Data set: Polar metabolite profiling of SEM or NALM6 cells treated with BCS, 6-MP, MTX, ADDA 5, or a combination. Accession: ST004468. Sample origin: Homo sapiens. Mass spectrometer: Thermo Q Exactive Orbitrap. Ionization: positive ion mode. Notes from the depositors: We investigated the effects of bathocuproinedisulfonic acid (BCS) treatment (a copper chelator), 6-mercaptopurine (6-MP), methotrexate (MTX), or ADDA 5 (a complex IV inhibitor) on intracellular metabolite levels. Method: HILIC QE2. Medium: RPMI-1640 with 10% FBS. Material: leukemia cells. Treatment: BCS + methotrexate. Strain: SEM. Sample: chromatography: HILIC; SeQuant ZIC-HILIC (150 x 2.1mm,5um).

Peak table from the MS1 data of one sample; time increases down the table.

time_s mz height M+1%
141 164.082 8.7e5 -
141 427.095 7.9e5 -
141 260.134 7.1e5 -
141 254.077 5.1e5 -
141 250.108 4.6e5 -
141 172.133 4.5e5 -
141 156.081 3.4e5 -
141 202.086 3.4e5 -
141 251.175 2.8e5 -
143 256.175 1.3e6 -
143 176.082 1.1e6 -
143 269.076 1.0e6 -
143 506.086 8.7e5 -
143 307.092 8.2e5 -
143 227.103 7.9e5 -
143 247.119 7.7e5 -
143 170.117 6.7e5 -
143 174.149 6.7e5 -
143 260.064 6.6e5 -
143 264.097 6.3e5 -
143 220.108 5.9e5 -
143 196.097 5.6e5 -
143 515.069 5.4e5 -
143 243.099 5.3e5 -
143 235.071 5.0e5 -
143 211.108 4.5e5 -
143 219.057 4.4e5 -
143 552.092 3.8e5 -
143 231.076 3.7e5 -
143 304.129 3.6e5 -
144 309.108 1.4e6 -
144 215.139 1.2e6 -
144 584.108 1.2e6 -
144 296.124 1.2e6 -
144 437.076 1.1e6 -
144 435.151 1.1e6 -
144 528.180 1.1e6 -
144 179.082 1.0e6 -
144 382.124 9.5e5 -
144 294.108 8.1e5 -
